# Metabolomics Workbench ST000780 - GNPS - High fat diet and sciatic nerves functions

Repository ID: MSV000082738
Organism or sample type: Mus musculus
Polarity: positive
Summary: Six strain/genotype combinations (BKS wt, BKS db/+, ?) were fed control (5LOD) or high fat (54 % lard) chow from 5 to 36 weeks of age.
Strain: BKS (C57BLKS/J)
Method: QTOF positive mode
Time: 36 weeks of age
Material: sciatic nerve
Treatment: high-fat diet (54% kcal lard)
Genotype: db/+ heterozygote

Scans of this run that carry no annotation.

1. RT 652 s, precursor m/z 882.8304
+ (<4%): 577.513, 865.802
++ (4-15%): 578.522, 582.545, 583.545, 606.555, 607.554, 609.561
+++ (15-50%): 579.523, 580.527, 581.535, 608.558
++++ (>50%): 882.826

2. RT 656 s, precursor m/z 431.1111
++ (4-15%): 431.117
+++ (15-50%): 116.968
++++ (>50%): 195.037, 237.084

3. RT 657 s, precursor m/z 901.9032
++ (4-15%): 184.074
+++ (15-50%): 603.534, 884.773
++++ (>50%): 601.517, 602.521, 604.537

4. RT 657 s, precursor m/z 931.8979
++ (4-15%): 605.550, 606.552, 658.583, 928.851
+++ (15-50%): 601.518, 602.522, 629.549, 630.552, 633.584, 634.584, 914.824
++++ (>50%): 603.533, 604.536, 631.564, 632.566

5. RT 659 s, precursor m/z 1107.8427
++ (4-15%): 116.968
++++ (>50%): 195.036, 1107.845

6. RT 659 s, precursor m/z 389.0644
++ (4-15%): 134.979, 389.064
+++ (15-50%): 116.969, 371.055
++++ (>50%): 195.037

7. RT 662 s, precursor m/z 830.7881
+ (<4%): 632.619, 650.636, 668.652, 731.586, 812.691
++ (4-15%): 184.074, 531.515, 557.528, 715.657, 813.764
+++ (15-50%): 533.528, 535.543, 559.543, 689.639
++++ (>50%): 830.790

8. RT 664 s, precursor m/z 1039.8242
++ (4-15%): 116.968, 184.075, 844.685
++++ (>50%): 195.037, 845.673, 1039.819

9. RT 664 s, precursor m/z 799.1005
++ (4-15%): 587.064
+++ (15-50%): 605.076, 799.105
++++ (>50%): 217.019, 411.048

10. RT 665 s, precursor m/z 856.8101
+ (<4%): 184.075
++ (4-15%): 557.528, 561.561, 839.784
++++ (>50%): 559.544, 856.802

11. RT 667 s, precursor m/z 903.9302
++ (4-15%): 601.517, 602.521, 605.548, 606.552, 886.791
++++ (>50%): 603.533, 604.537

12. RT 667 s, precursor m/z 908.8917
++ (4-15%): 561.560, 577.517, 578.522, 579.526, 634.584, 891.823, 905.927
+++ (15-50%): 605.549, 635.587
++++ (>50%): 606.552, 607.555, 608.568, 609.570

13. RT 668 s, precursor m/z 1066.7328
++ (4-15%): 184.072
+++ (15-50%): 1066.736
++++ (>50%): 872.708

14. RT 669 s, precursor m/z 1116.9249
++ (4-15%): 392.292
+++ (15-50%): 339.290, 480.307
++++ (>50%): 730.572

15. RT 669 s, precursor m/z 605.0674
++++ (>50%): 217.018, 411.046

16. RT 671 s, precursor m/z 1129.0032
+ (<4%): 547.472, 549.486, 551.504, 599.500
++ (4-15%): 573.485, 577.517, 601.517, 603.532, 831.738, 857.754, 1111.976
+++ (15-50%): 575.502, 829.724, 855.740
++++ (>50%): 1129.004

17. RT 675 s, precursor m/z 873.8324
++ (4-15%): 573.560, 578.524
+++ (15-50%): 185.077, 573.488, 574.490, 574.561, 575.503, 575.577, 576.577, 591.569, 599.502, 600.505, 601.521, 688.634, 856.745
++++ (>50%): 184.074, 576.507, 602.522

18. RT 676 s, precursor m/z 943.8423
++ (4-15%): 59.063, 601.515, 672.637
+++ (15-50%): 602.521, 643.602, 645.617, 926.860
++++ (>50%): 644.606, 646.620

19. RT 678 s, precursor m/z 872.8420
++ (4-15%): 601.588, 687.625, 855.746, 855.812
+++ (15-50%): 599.501, 601.516
++++ (>50%): 184.073, 573.557, 575.571

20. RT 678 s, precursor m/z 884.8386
+ (<4%): 559.545, 561.554, 575.503
++ (4-15%): 535.542, 585.557, 589.589, 611.572, 867.811
+++ (15-50%): 587.573
++++ (>50%): 884.831

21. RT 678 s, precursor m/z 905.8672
++ (4-15%): 578.522, 623.498, 632.562, 888.805
+++ (15-50%): 603.531
++++ (>50%): 604.535, 605.545, 606.551

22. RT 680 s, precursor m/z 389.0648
++ (4-15%): 134.978, 389.065
+++ (15-50%): 116.968, 371.054
++++ (>50%): 195.036

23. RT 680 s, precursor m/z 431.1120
++ (4-15%): 431.112
+++ (15-50%): 116.968
++++ (>50%): 195.036, 237.083

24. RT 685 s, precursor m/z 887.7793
++ (4-15%): 184.074, 560.550, 561.560, 616.609
+++ (15-50%): 587.573, 589.589, 870.834
++++ (>50%): 588.578, 590.593

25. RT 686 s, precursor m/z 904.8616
++ (4-15%): 607.579, 631.565, 887.793
+++ (15-50%): 604.537
++++ (>50%): 603.533, 605.547

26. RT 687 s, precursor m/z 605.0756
++ (4-15%): 605.072
++++ (>50%): 217.018, 411.045

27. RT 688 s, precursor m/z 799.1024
++ (4-15%): 587.062
+++ (15-50%): 605.075, 799.097
++++ (>50%): 217.018, 411.047

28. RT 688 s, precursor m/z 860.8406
++ (4-15%): 533.529, 559.544, 843.814
+++ (15-50%): 563.575, 587.575, 589.590
++++ (>50%): 561.559, 860.838

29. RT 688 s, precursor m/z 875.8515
++ (4-15%): 575.571, 593.583, 603.532, 689.642
+++ (15-50%): 576.573, 577.516, 601.518, 604.534, 858.759
++++ (>50%): 575.502, 576.505, 578.520, 602.521, 690.645

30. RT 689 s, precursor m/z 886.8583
+ (<4%): 559.543
++ (4-15%): 184.073, 615.605, 869.830
++++ (>50%): 587.575, 589.590, 886.853

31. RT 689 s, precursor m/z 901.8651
+++ (15-50%): 603.532, 884.774
++++ (>50%): 601.516, 602.520, 604.536

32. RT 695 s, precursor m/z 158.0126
++ (4-15%): 56.966, 71.954, 141.091, 143.077
+++ (15-50%): 54.988, 158.014
++++ (>50%): 98.977

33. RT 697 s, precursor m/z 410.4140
+ (<4%): 72.083, 336.325
++ (4-15%): 149.023, 339.340, 393.316
+++ (15-50%): 322.308, 393.382
++++ (>50%): 410.410

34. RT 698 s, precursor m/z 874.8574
++ (4-15%): 184.073, 577.585
+++ (15-50%): 575.566, 603.532, 603.603, 857.757
++++ (>50%): 575.501, 577.516, 601.517, 689.641

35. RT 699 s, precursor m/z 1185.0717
+ (<4%): 575.504, 577.516, 629.546, 631.569, 887.798
++ (4-15%): 601.518, 605.548, 883.771, 911.805, 1168.035
+++ (15-50%): 603.531, 885.783
++++ (>50%): 1185.066

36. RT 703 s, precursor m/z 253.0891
++ (4-15%): 134.978, 253.089
+++ (15-50%): 59.063
++++ (>50%): 116.968, 195.036

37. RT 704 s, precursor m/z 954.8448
++ (4-15%): 100.112, 869.821, 894.702, 896.691
+++ (15-50%): 184.071
++++ (>50%): 760.583

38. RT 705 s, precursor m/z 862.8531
+ (<4%): 535.546
++ (4-15%): 519.513, 547.542, 561.559, 575.578, 577.591, 845.831
+++ (15-50%): 533.529, 589.591
++++ (>50%): 563.575, 591.607, 862.856

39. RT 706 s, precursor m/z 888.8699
+ (<4%): 545.528, 559.546, 587.576, 703.663
++ (4-15%): 533.528, 547.545, 561.562, 589.516, 591.605, 603.606, 871.846
+++ (15-50%): 617.623
++++ (>50%): 589.591, 888.869

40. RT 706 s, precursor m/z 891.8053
+ (<4%): 589.585, 590.595, 594.619, 603.544, 617.620, 618.559, 619.631, 804.553, 809.642, 809.684
++ (4-15%): 59.063, 591.530, 591.598, 592.537, 592.597, 604.537, 620.633
++++ (>50%): 891.811

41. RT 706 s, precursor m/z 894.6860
+ (<4%): 551.502, 607.563
++ (4-15%): 565.555, 579.534, 711.626, 835.613, 877.857
+++ (15-50%): 593.586, 621.618
++++ (>50%): 894.691

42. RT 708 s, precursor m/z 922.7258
+ (<4%): 594.591, 606.554, 619.598
++ (4-15%): 579.524, 592.574, 593.577, 595.588, 620.606, 647.644, 739.663, 837.680, 905.880
+++ (15-50%): 621.611, 622.621, 623.622, 648.629, 649.638
++++ (>50%): 922.723

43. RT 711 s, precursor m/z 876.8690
++ (4-15%): 533.529, 547.545, 561.558, 575.502, 575.575, 576.504, 578.521, 579.528, 589.591, 591.607, 602.522, 603.601, 691.650, 859.769
+++ (15-50%): 605.622
++++ (>50%): 577.518, 603.534

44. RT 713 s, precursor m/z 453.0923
+++ (15-50%): 217.018, 453.092
++++ (>50%): 259.065

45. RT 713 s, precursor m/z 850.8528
++ (4-15%): 521.527, 535.545, 549.557, 563.577, 576.504, 591.604
+++ (15-50%): 551.503, 577.589
++++ (>50%): 577.519

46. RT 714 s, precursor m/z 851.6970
++ (4-15%): 522.531, 536.545, 550.560, 563.580, 564.580, 577.591, 592.609
+++ (15-50%): 551.500, 552.505, 578.593
++++ (>50%): 577.518, 578.522

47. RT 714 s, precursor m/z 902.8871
++ (4-15%): 601.517, 602.520, 605.544, 631.636, 885.786
++++ (>50%): 603.532

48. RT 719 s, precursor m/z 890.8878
+ (<4%): 535.541, 549.561, 577.588, 873.859
++ (4-15%): 533.528, 547.543, 563.575, 575.575, 589.590, 591.531, 603.531, 603.604, 605.619
+++ (15-50%): 561.557, 591.605, 617.619, 619.636
++++ (>50%): 890.885

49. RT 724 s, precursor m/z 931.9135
+ (<4%): 100.113, 184.073, 602.518, 603.535, 630.559, 634.587, 895.839, 914.814, 928.878
++ (4-15%): 59.063, 604.537, 631.565, 632.569
+++ (15-50%): 873.713
++++ (>50%): 931.908

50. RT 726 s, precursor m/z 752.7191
++ (4-15%): 307.297, 361.280, 589.563, 611.540
+++ (15-50%): 709.508, 752.727
++++ (>50%): 369.352

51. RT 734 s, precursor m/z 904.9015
++ (4-15%): 547.545, 589.592, 591.608, 607.559, 617.622, 619.638, 631.637, 887.800, 887.875
+++ (15-50%): 561.560, 575.574, 604.538, 605.619, 633.655
++++ (>50%): 603.534, 605.546

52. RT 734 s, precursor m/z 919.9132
+ (<4%): 575.568, 576.572, 603.542, 603.601, 604.537, 605.553, 619.570, 620.565, 632.634, 645.658, 646.656, 778.620, 916.866
++ (4-15%): 620.610, 837.682
+++ (15-50%): 59.063, 832.590
++++ (>50%): 919.916

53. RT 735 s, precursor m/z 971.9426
+ (<4%): 100.114, 184.072, 195.037, 825.572, 831.580, 846.537, 855.761, 872.760, 905.751, 911.677, 912.600, 954.808, 968.668, 968.821
++ (4-15%): 59.063, 88.077
+++ (15-50%): 872.710
++++ (>50%): 971.938

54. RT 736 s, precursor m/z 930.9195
++ (4-15%): 184.073, 561.559, 573.558, 575.573, 587.576, 589.589, 601.598, 603.605, 617.619, 629.542, 633.576, 645.649
+++ (15-50%): 603.532, 631.565, 631.636, 659.670, 872.707
++++ (>50%): 930.914

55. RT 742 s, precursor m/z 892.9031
+ (<4%): 59.063, 521.525, 593.545, 605.543, 633.656, 709.604, 827.661, 833.606, 875.880
++ (4-15%): 535.543, 577.591, 591.606
+++ (15-50%): 549.559, 563.575, 605.623, 619.636
++++ (>50%): 892.902

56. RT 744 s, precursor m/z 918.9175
+ (<4%): 591.605, 605.620, 617.623, 633.654
++ (4-15%): 59.063, 547.544, 563.577, 603.605, 631.639, 645.650, 647.669, 831.583, 901.893
+++ (15-50%): 561.559, 575.575, 589.591, 619.637
++++ (>50%): 918.917

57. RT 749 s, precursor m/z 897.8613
+ (<4%): 184.076, 597.487, 598.490, 599.504, 601.519, 602.522, 690.645, 712.628, 810.610, 837.673, 837.711, 838.642, 839.688, 880.745, 894.957
++ (4-15%): 207.999, 600.503
++++ (>50%): 897.859

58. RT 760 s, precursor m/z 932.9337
+ (<4%): 547.542, 577.589, 591.607, 605.623, 617.620, 619.634, 645.654, 647.672, 874.715
++ (4-15%): 561.558, 603.605, 633.580, 633.652, 661.685, 915.903
+++ (15-50%): 575.573, 589.591
++++ (>50%): 932.932

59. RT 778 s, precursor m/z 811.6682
+ (<4%): 146.981, 207.999, 264.270, 537.487, 538.488, 606.549, 626.524, 628.598, 631.622, 691.650, 713.629, 751.478
++ (4-15%): 628.532, 752.526, 752.583, 793.676
+++ (15-50%): 184.073
++++ (>50%): 811.662

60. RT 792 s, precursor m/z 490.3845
+ (<4%): 134.979, 149.024, 217.022, 430.248
++ (4-15%): 83.088, 116.967, 295.136, 296.124, 296.141, 430.259, 432.116, 473.311
+++ (15-50%): 195.036, 196.040
++++ (>50%): 100.113, 237.082, 238.087, 490.385

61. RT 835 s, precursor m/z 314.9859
++ (4-15%): 59.063, 86.098, 98.977, 116.968, 120.985, 194.960, 212.907, 232.935, 242.189, 255.000, 255.046, 271.015, 284.963
+++ (15-50%): 227.025, 232.991, 254.976, 256.970
++++ (>50%): 314.988

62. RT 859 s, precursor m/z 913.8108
++ (4-15%): 525.558, 543.313, 544.313, 562.325, 566.218, 631.349, 825.561, 828.557, 850.499
+++ (15-50%): 59.063, 853.571
++++ (>50%): 826.568

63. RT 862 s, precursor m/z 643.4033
+ (<4%): 89.061, 196.039, 221.138, 341.304, 342.311, 371.056, 372.056, 373.057, 391.072, 567.090
++ (4-15%): 133.086, 177.114, 195.035, 253.091, 448.996
+++ (15-50%): 608.568, 634.892
++++ (>50%): 643.406

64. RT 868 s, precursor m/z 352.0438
++ (4-15%): 195.037, 250.993, 292.021, 311.015, 352.043
+++ (15-50%): 146.873, 148.888
++++ (>50%): 232.983, 293.004

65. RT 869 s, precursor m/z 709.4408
+ (<4%): 89.062, 177.117, 195.039, 237.085, 411.032, 605.100, 605.557, 611.526, 692.432
++ (4-15%): 133.086, 217.019, 455.011, 587.061, 589.552, 611.480, 649.115, 700.927
++++ (>50%): 709.444

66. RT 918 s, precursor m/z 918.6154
+ (<4%): 59.063, 463.217, 836.666
+++ (15-50%): 831.582
++++ (>50%): 918.611

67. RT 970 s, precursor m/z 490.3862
++ (4-15%): 83.087, 116.968, 196.052, 254.097, 265.158, 295.144, 405.032, 446.024, 446.088
+++ (15-50%): 195.034, 196.040, 296.140, 432.110, 455.332
++++ (>50%): 100.113, 237.084, 238.087, 490.381

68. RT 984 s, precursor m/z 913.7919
+ (<4%): 543.309, 630.340, 719.467, 825.547, 850.488
++ (4-15%): 59.062, 544.316, 631.350, 853.573
+++ (15-50%): 826.568
++++ (>50%): 913.793

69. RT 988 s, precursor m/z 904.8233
+ (<4%): 627.532, 631.561, 719.680, 817.570, 887.799
++ (4-15%): 604.537
+++ (15-50%): 603.533, 605.545
++++ (>50%): 904.824

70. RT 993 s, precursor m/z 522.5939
++ (4-15%): 451.462
++++ (>50%): 434.435, 505.508, 522.596

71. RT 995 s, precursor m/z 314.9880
++ (4-15%): 59.063, 86.097, 98.975, 116.966, 128.955, 159.033, 194.997, 214.953, 227.023, 232.988, 279.229, 280.234, 298.245
+++ (15-50%): 194.959, 254.986, 255.047, 256.966
++++ (>50%): 314.985

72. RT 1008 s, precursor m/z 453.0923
+++ (15-50%): 217.018, 453.093
++++ (>50%): 259.065

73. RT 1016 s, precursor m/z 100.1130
++++ (>50%): 55.057, 83.087, 100.113

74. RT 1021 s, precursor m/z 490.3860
++ (4-15%): 83.088, 295.138, 327.292, 385.997, 395.220, 429.957, 430.009, 432.121, 455.327, 473.303
+++ (15-50%): 116.966, 196.042, 296.144
++++ (>50%): 100.112, 195.036, 237.082, 238.085, 490.387
